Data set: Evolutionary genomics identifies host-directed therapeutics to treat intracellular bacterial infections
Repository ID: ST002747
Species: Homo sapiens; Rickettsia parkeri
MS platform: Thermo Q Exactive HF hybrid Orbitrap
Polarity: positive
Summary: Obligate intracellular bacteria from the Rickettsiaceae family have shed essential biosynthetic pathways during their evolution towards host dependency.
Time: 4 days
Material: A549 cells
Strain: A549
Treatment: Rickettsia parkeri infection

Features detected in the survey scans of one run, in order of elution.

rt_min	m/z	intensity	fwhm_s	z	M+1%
4.66	1516.057	2.7e6	6	1	85
4.67	719.571	6.9e6	4	1	58
4.67	866.589	4.7e6	6	-	-
4.67	1394.058	3.2e6	3	1	103
4.67	730.398	2.4e6	7	-	-
4.67	810.599	2.0e6	5	-	-
4.67	676.526	1.4e6	3	-	-
4.67	690.533	1.3e6	2	-	-
4.67	577.511	1.2e6	3	-	-
4.68	1480.064	2.5e6	5	-	-
4.68	831.658	2.4e6	10	-	-
4.68	789.595	2.1e6	4	-	-
4.68	766.560	1.1e7	5	1	35
4.68	1536.100	9.5e6	7	1	106
4.68	1468.036	6.9e6	3	1	91
4.68	1518.062	2.1e6	6	-	-
4.69	749.533	4.4e6	4	1	58
4.69	788.526	3.6e6	8	1	42
4.69	313.273	3.4e6	5	-	-
4.69	818.571	2.5e6	7	1	71
4.69	1566.066	1.7e6	3	-	-
4.70	1499.090	2.1e6	6	-	-
4.71	1494.054	4.7e6	3	1	59
4.71	1524.102	2.3e6	8	-	-
4.71	845.554	1.5e6	4	-	-
4.71	836.617	8.1e5	3	-	-
4.72	790.573	6.2e6	6	1	61
4.72	720.496	2.0e6	3	-	-
4.72	857.674	1.3e6	4	-	-
4.73	778.535	5.9e6	6	1	44
4.73	1562.116	5.4e6	6	1	102
4.73	1506.080	2.7e6	8	-	-
4.73	814.608	2.6e6	7	1	56
4.73	756.935	2.5e6	3	1	49
4.73	520.509	1.9e6	12	-	-
4.73	547.472	1.8e6	4	-	-
4.73	1543.084	1.4e6	6	-	-
4.73	748.549	1.3e6	5	-	-
4.73	824.544	1.0e6	3	-	-
4.73	613.519	1.0e6	2	-	-
4.73	778.572	1.0e6	5	-	-
4.73	755.359	2.1e6	4	-	-
4.73	757.732	1.8e6	5	-	-
4.73	719.579	1.1e6	3	-	-
4.73	846.557	8.9e5	3	-	-
4.73	589.518	8.7e5	3	-	-
4.74	748.512	5.2e6	7	1	44
4.74	678.542	4.9e6	5	1	44
4.74	1444.040	3.6e6	6	1	92
4.74	1555.090	1.3e6	2	-	-
4.75	1505.077	3.6e6	7	-	-
4.75	712.527	2.0e6	8	-	-
4.75	777.555	1.6e6	6	-	-
4.76	627.534	6.0e6	5	1	45
4.76	1531.092	5.5e6	5	1	99
4.76	756.617	3.1e6	5	-	-
4.76	916.591	2.7e6	5	-	-
4.76	814.571	2.1e6	5	-	-
4.76	888.564	2.0e6	5	-	-
4.76	1041.705	1.7e6	3	1	57
4.76	835.591	1.5e6	5	-	-
4.76	1497.101	1.2e6	6	-	-
4.76	1581.104	1.2e6	6	-	-
4.76	729.527	9.1e5	3	-	-
4.76	757.189	8.5e5	5	-	-
4.76	691.575	4.4e6	4	1	46
4.76	871.569	2.8e6	4	1	78
4.76	348.201	1.7e6	11	-	-
4.76	843.658	1.4e6	5	-	-
4.76	730.173	1.2e6	3	-	-
4.77	728.559	2.7e6	6	-	-
4.77	888.599	2.3e6	3	-	-
4.77	611.540	1.4e6	3	-	-
4.77	907.600	1.4e6	5	-	-
4.77	1519.090	1.3e6	3	1	140
4.78	662.512	4.5e6	4	1	47
4.78	834.589	4.1e6	9	-	-
4.78	882.599	2.5e6	3	1	67
4.78	797.530	9.7e5	3	-	-
4.78	764.558	8.3e6	5	1	49
4.78	774.528	3.0e6	7	-	-
4.78	1464.090	2.2e6	2	-	-
4.78	798.528	1.5e6	5	-	-
4.78	830.590	1.5e6	2	-	-
4.78	728.522	1.4e6	6	-	-
4.78	818.660	1.3e6	2	-	-
4.78	1550.113	1.3e6	4	1	112
4.78	1557.108	1.3e6	3	-	-
4.78	802.602	9.1e5	4	-	-
4.79	1500.100	1.1e7	4	1	78
4.79	570.547	5.3e6	3	1	36
4.79	734.570	3.4e6	4	1	31
4.79	1526.113	2.9e6	5	1	73
4.79	1436.068	2.9e6	3	1	82
4.79	676.527	2.6e6	3	1	64
4.79	1420.070	2.3e6	5	-	-
4.79	1493.077	2.0e6	4	-	-
4.79	1408.068	1.6e6	4	1	97
4.79	804.549	1.0e6	3	-	-
4.80	794.571	1.1e7	6	1	50
4.80	1538.112	7.6e6	10	1	97
4.80	759.591	5.7e6	2	1	74
4.80	746.513	3.7e6	4	1	52
4.80	1498.105	2.8e6	3	-	-
4.80	1470.066	1.8e6	3	1	97
4.80	776.586	9.2e5	2	-	-
4.80	856.585	5.7e6	3	1	45
4.80	785.578	5.5e6	4	-	-
4.80	812.542	4.3e6	5	-	-
4.80	1446.090	4.1e6	7	-	-
4.80	817.593	3.1e6	3	-	-
4.80	1589.133	1.1e6	5	-	-
4.81	1522.109	9.2e5	3	-	-
4.82	1421.104	1.0e7	3	1	74
4.83	861.549	1.1e7	5	1	52
4.83	301.798	3.7e6	3	-	-
4.83	736.585	2.6e6	3	-	-
4.83	1478.108	2.2e6	4	-	-
4.83	1442.076	2.1e6	2	-	-
4.83	1417.083	2.0e6	2	1	128
4.83	1485.136	1.1e7	5	-	-
4.83	1393.112	8.0e6	4	1	92
4.83	1487.146	5.6e6	4	-	-
4.83	725.555	5.0e6	6	1	53
4.83	1419.125	4.7e6	5	-	-
4.83	1462.131	4.6e6	3	-	-
4.83	365.305	1.6e6	8	-	-
4.84	703.910	7.8e6	3	1	50
4.84	351.530	1.7e6	2	-	-
4.85	928.592	6.0e6	5	1	75
4.85	351.781	1.7e6	3	-	-
4.85	351.540	1.5e6	3	-	-
4.85	1564.117	9.5e6	5	1	95
4.85	703.246	8.4e6	6	1	44
4.85	863.552	1.9e6	4	-	-
4.86	1447.119	1.1e7	5	1	84
4.86	1420.128	3.6e6	4	-	-
4.86	703.858	2.4e6	4	-	-
4.87	703.872	3.6e6	4	-	-
4.87	704.231	3.5e6	3	-	-
4.87	720.516	2.2e6	4	-	-
4.88	1486.144	1.1e7	5	-	-
4.88	704.926	3.4e6	5	-	-
4.88	1467.098	3.1e6	4	1	80
4.88	1590.133	5.7e6	3	1	85
4.88	818.589	5.1e6	8	1	63
4.89	688.527	1.2e7	4	1	40
4.89	696.497	4.1e6	3	-	-
4.89	1562.114	3.3e6	4	1	120
4.89	676.527	3.0e6	3	-	-
4.90	756.474	2.5e6	2	-	-
4.91	705.457	5.8e6	5	-	-
4.91	1593.096	5.0e6	3	1	42
4.91	664.491	2.8e6	6	-	-
4.91	578.522	2.7e6	3	-	-
4.91	813.547	2.6e6	11	-	-
4.92	706.445	6.8e6	3	-	-
4.92	706.209	6.8e6	3	-	-
4.92	706.885	6.6e6	3	-	-
4.92	862.625	5.0e6	3	-	-
4.92	1436.066	4.2e6	3	1	81
4.92	930.604	4.0e6	7	-	-
4.92	793.639	2.3e6	3	-	-
4.92	807.660	2.1e6	2	-	-
4.92	1543.077	3.4e6	3	1	114
4.92	690.508	2.1e6	3	-	-
4.93	728.520	8.9e6	3	1	30
4.93	706.865	5.8e6	3	1	46
4.93	1470.077	4.5e6	3	1	91
4.93	1496.099	3.7e6	3	1	118
4.93	1501.105	2.9e6	5	-	-
4.93	353.261	2.2e6	3	-	-
4.93	1526.116	1.7e6	3	1	112
4.94	1420.070	3.8e6	2	1	92
4.94	353.011	2.8e6	3	-	-
4.95	1396.073	7.8e6	2	1	74
4.95	706.194	7.8e6	4	1	41
4.95	764.592	7.7e6	3	1	41
4.95	353.023	2.2e6	3	-	-
4.95	720.546	2.2e6	5	-	-
4.95	1446.083	2.1e6	5	-	-
4.95	1477.103	9.0e6	5	1	46
4.95	1473.107	4.7e6	4	-	-
4.95	728.558	4.6e6	3	-	-
4.95	369.351	4.1e6	5	-	-
4.95	747.564	2.8e6	2	-	-
4.95	859.603	2.2e6	3	-	-
4.96	702.543	9.6e6	3	1	51
4.96	722.510	7.2e6	3	1	32
4.96	820.585	3.3e6	3	-	-
4.96	1523.122	2.1e6	3	-	-
4.97	1476.100	1.0e7	6	-	-
4.97	734.685	4.4e6	7	-	-
4.97	863.562	4.3e6	8	-	-
4.97	1567.143	2.5e6	3	-	-
4.98	301.797	1.1e7	3	-	-
4.98	1564.130	9.2e6	4	1	94
4.98	858.599	3.6e6	8	-	-
4.98	1411.092	2.8e6	3	-	-
4.99	732.909	1.0e7	3	1	48
